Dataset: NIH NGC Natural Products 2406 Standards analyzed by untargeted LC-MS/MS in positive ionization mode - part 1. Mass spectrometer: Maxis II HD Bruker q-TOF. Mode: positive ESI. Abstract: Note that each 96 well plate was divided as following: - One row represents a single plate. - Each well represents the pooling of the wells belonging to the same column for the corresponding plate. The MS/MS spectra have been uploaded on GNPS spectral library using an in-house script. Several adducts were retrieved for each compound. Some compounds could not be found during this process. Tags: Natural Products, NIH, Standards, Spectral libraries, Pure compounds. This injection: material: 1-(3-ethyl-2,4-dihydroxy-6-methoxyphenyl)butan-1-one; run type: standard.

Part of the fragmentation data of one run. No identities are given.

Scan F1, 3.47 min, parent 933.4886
strong (>30%): 457.2559 425.2311 417.2283 357.2065 329.2111 315.1966 315.1584 313.1790
medium (5-30%): 873.4812 418.2258 399.2157 358.2099 339.1983 271.1328 259.1309 171.1182 151.1120 133.1005

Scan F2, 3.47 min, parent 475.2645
strong (>30%): 411.2175 393.2066 383.2174 313.2142 301.1419 227.1077 185.0445 167.0346 161.0950 159.1156 157.1222 157.0985 145.1004 139.1099 139.0373 133.0998 119.0859 107.0858

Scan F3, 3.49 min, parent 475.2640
strong (>30%): 313.2139 213.1240 211.1518 185.1349 185.0457 167.0316 161.0973 159.1177 139.1123 139.0382 133.1047
medium (5-30%): 411.2098 355.2300 243.1386 223.1206 183.0994 173.0953 157.1033

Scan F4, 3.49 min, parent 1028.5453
strong (>30%): 475.2676
medium (5-30%): 477.2746 476.2766 457.2615 443.2415 425.2316 401.2303 383.2217 333.1715 277.2165 245.1859 207.1390 167.0358 157.1182 139.1121 139.0393 137.0978 97.1032

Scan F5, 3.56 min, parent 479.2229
strong (>30%): 201.1254 183.1155 168.0940 155.0826 143.0869
medium (5-30%): 243.1364 229.1221 211.1114 184.1184 169.0982 159.0798 157.1001 154.0771 142.0765 131.0847 129.0685 119.0855 93.0692

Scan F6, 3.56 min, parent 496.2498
strong (>30%): 243.1382 183.1186 168.0952
medium (5-30%): 321.1659 261.1499 229.1240 211.1132 201.1279 184.1219 173.1331 155.0845 143.0858 142.0782 131.0853 129.0723 119.0862 105.0715 99.0445

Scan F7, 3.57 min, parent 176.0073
strong (>30%): 116.0056 104.0145 95.0105
medium (5-30%): 146.0061 125.0115 117.0025 108.0043 105.0126 99.9907 95.0363 86.9920 86.0054
weak (<5%): 126.0132 118.0237

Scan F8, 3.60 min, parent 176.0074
strong (>30%): 116.0082 95.0122
medium (5-30%): 146.0057 134.9775 118.0021 104.0160 96.0006 86.0028 78.0191 77.9907

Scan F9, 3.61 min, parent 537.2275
strong (>30%): 449.1843 379.1387 223.0981 205.0856 153.0560
medium (5-30%): 450.1946 431.1682 417.1537 399.1410 380.1478 361.1240 339.1243 263.0962 239.0944 219.1052 206.0918 195.0659 151.0788

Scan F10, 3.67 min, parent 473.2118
strong (>30%): 237.1138 219.1024
medium (5-30%): 238.1174 220.1079 188.0856 167.0728 165.0506 163.0754 149.0603 131.0879
weak (<5%): 191.1079 177.0534 159.0790 135.0818

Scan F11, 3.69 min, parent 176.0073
strong (>30%): 125.0094 116.0066 104.0159 95.0112 86.0052
medium (5-30%): 146.0070 109.9909 106.9993 105.0155 87.9307 86.9978 85.9381

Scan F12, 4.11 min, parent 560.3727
strong (>30%): 560.3792 543.3569 417.2154 291.2288 285.1740 247.2072 175.0996 121.0663 103.0400 85.1020
medium (5-30%): 335.2630 253.1428 235.1189 165.0914 149.0977 147.0661 131.0707 91.0546

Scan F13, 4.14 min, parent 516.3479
strong (>30%): 373.1895 291.2336 247.2048 179.1086 147.0821 135.0800 121.0661 103.0392 87.0451 85.1034
medium (5-30%): 499.3282 327.1864 241.1454 235.1193 149.0955 131.0720 107.0861 89.0613

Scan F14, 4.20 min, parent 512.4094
strong (>30%): 327.2027 133.0850 89.0590
medium (5-30%): 261.2109 239.1560 227.0633 222.1327 195.1167 177.1149 175.1336 85.1006
weak (<5%): 283.1785 265.1449 236.1447 175.1029

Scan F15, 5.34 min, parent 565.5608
strong (>30%): 310.3115 282.2801
medium (5-30%): 327.3356 311.3147 309.3293 299.3062 283.2850 281.2958

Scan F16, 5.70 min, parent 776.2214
strong (>30%): 429.0872 371.1018 359.0320 355.0715 299.0604 285.0148 225.0446 223.0638 167.0555 91.0577
medium (5-30%): 445.1198 430.0929 356.0703 300.0615 297.0829 281.0532 226.0436 149.0433

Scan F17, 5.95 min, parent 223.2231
strong (>30%): 150.1353
medium (5-30%): 206.1993 149.1349 144.0477 135.1176 124.1202 121.0975 109.1015 108.0896 107.0873 105.0682 104.0581 95.0913 95.0513 94.0745 91.0513 81.0720 80.0602

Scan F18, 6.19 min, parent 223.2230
strong (>30%): 150.1347 149.1329 107.0866
medium (5-30%): 206.2005 206.1311 123.1179 122.1021 121.0989 120.0936 120.0642 110.0999 109.0978 108.0880 105.0441 94.0692 93.0695 91.0531 79.0561

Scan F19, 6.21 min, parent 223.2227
strong (>30%): 206.1993 150.1369 149.1328
medium (5-30%): 223.2236 123.1150 121.1013 109.1051 108.0891 107.0833 106.0723 96.0899 95.0863 94.0717 93.0698 93.0547 92.0567 91.0549 81.0687

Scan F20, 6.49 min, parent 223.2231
strong (>30%): 150.1350
medium (5-30%): 205.1938 152.0071 149.1306 136.1200 121.1009 110.1030 108.0889 107.0838 106.0719 105.0688 105.0424 96.0855 92.0594 91.0551 82.0748 79.0547 77.0419

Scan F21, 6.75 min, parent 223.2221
strong (>30%): 150.1370 149.1324 107.0822 81.0715
medium (5-30%): 206.1860 151.1367 136.1252 134.1038 123.1160 121.0996 109.0983 108.0891 105.0435 94.0686 93.0710 92.0399 91.0548 83.0865

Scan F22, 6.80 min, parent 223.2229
strong (>30%): 150.1359 149.1313 108.0872 107.0828
medium (5-30%): 206.1915 156.9835 151.1406 124.1196 123.1180 121.0963 110.1026 109.0676 106.0734 94.0750 93.0645 92.0570 91.0532 81.0640

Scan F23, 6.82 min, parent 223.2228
strong (>30%): 206.1978 150.1357 93.0667
medium (5-30%): 149.1354 147.1167 124.1219 123.1177 122.1061 121.0998 108.0889 107.0839 106.0754 105.0689 92.0575 82.0736 81.0767 79.0528 77.0395

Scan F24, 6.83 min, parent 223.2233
strong (>30%): 206.1943 150.1365 149.1334 108.0885 107.0841 93.0696
medium (5-30%): 205.2027 135.1147 124.1199 122.0995 121.1009 106.0799 105.0433 103.0542 96.0885 94.0734 91.0552 79.0532

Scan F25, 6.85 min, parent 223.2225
strong (>30%): 150.1366 107.0860
medium (5-30%): 223.2193 206.1983 150.1158 149.1313 136.1184 132.8661 121.0956 119.0602 109.0958 108.0866 106.0715 105.0736 95.0520 93.0705 91.0540 84.0874

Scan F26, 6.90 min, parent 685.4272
strong (>30%): 685.4343
medium (5-30%): 259.0941 220.9553
weak (<5%): 583.4654 489.0352 345.9958 238.9178 226.9573 156.9894

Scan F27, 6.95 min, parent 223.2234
strong (>30%): 150.1375
medium (5-30%): 206.2025 149.1284 123.1169 121.1035 93.0701 92.0589 91.0544 81.0704
weak (<5%): 120.0943

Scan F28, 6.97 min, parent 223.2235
strong (>30%): 206.2051 150.1366 93.0719
medium (5-30%): 207.1415 149.1351 135.1174 124.1178 122.1057 121.1010 119.0604 108.0886 107.0851 106.0718 106.0540 95.0877 94.0706 91.0538 79.0535

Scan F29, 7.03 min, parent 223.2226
strong (>30%): 206.2000 150.1375 149.1328 108.0891 93.0704
medium (5-30%): 154.9484 149.9684 135.1151 124.1186 122.1077 121.1025 110.1050 107.0834 106.0736 105.0468 94.0756 79.0579 77.0380

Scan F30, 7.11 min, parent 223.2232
strong (>30%): 150.1368 107.0867
medium (5-30%): 206.2021 164.1546 149.1333 138.1359 122.1043 121.1025 120.0645 119.0671 110.1054 108.0908 105.0680 105.0439 95.0524 94.0723 81.0712 79.0554

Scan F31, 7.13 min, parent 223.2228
strong (>30%): 206.2034 150.1363 149.1314 107.0869
medium (5-30%): 151.1304 135.1238 122.1016 121.0951 119.0639 110.1042 108.0933 105.0472 96.0919 94.0647 92.0608 81.0711 80.0583 79.0546

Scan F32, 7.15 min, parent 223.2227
strong (>30%): 206.2021 150.1367 149.1322 121.1020 108.0921 93.0699
medium (5-30%): 205.1925 165.9769 148.1250 124.1198 122.1061 119.0876 107.0831 106.0732 92.0588 91.0501 81.0704 79.0543

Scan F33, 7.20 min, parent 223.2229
strong (>30%): 150.1355 149.1340
medium (5-30%): 223.2206 206.1945 174.0053 136.1200 134.0775 121.1014 109.1015 108.0893 107.0868 105.0744 95.0860 94.0706 93.0696 92.0612 91.0538 79.0543

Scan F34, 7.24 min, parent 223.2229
strong (>30%): 206.1936 150.1360 149.1322 122.1024 107.0862
medium (5-30%): 223.2194 163.1518 136.1216 121.1019 108.0874 106.0690 106.0481 105.0661 93.0684 92.0609 91.0546 81.0675 79.0531

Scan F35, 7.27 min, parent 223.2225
strong (>30%): 150.1358 149.1304 122.1033 121.0991 108.0881 107.0844 91.0534
medium (5-30%): 223.2220 206.1946 205.2014 124.1176 120.0901 119.0561 109.1010 105.0701 104.0588 93.0706 79.0524

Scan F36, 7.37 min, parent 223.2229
strong (>30%): 150.1363 149.1324 93.0682
medium (5-30%): 206.1984 121.1000 120.0601 110.1052 109.0664 108.0867 108.0667 107.0830 105.0709 97.1061 95.0489 94.0746 82.0694 81.0693 79.0521

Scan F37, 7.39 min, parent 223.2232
strong (>30%): 206.1971 149.1335 120.0866 108.0895 94.0743 93.0699
medium (5-30%): 164.1535 150.1355 136.1217 123.1145 110.0970 107.0840 106.0460 105.0409 95.0868 92.0575 91.0534 79.0546

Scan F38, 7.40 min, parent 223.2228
strong (>30%): 206.1938 150.1352 149.1314 105.0706
medium (5-30%): 223.2253 135.1178 133.0703 122.0985 121.0968 119.0849 108.0883 107.0870 106.0738 103.0539 95.0482 91.0540 80.0580 78.0411

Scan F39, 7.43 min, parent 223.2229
strong (>30%): 150.1348 149.1327 108.0882 107.0841 93.0682 91.0522
medium (5-30%): 206.1995 176.1588 122.1046 121.1008 109.0961 106.0478 105.0445 94.0760 92.0558 82.0716 81.0692 80.0599

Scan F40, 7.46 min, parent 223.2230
strong (>30%): 150.1352 105.0411 94.0721
medium (5-30%): 223.2239 206.1975 149.1322 136.1191 122.1052 110.1039 108.0892 107.0842 106.0460 105.0684 96.0883 95.0787 92.0568 91.0530 81.0696

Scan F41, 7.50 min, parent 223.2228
strong (>30%): 150.1354 108.0893
medium (5-30%): 206.1972 149.1344 124.1217 122.1036 121.1009 109.1002 108.0523 107.0852 105.0447 96.0586 94.0712 93.0676 92.0556 91.0533 80.0557
weak (<5%): 106.0751

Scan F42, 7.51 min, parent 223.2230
strong (>30%): 206.1988 205.1915 150.1347 149.1316 108.0868
medium (5-30%): 135.1122 123.1051 122.1017 121.0990 107.0850 105.0435 96.0562 95.0836 94.0751 93.0662 83.0833 80.0559 78.0425

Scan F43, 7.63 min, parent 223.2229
strong (>30%): 150.1387 107.0882 94.0734 80.0561
medium (5-30%): 206.2019 149.1311 136.1160 124.1195 123.1159 120.0899 110.1033 105.1189 105.0722 95.0483 92.0565 91.0518 82.0741 79.0501

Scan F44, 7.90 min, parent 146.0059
strong (>30%): 134.9178 116.9109 108.9576 90.9462 88.9144 86.9938
medium (5-30%): 132.9058 130.9652 115.9718 107.9558 98.9650 97.9718 96.0003 95.0077 88.9680 88.0012 86.0029 77.9814

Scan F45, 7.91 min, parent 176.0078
strong (>30%): 116.0053 104.0138 95.0084
medium (5-30%): 146.0068 125.0117 117.0018 107.0010 96.0013 86.9949 86.0028 76.9989
weak (<5%): 117.9998
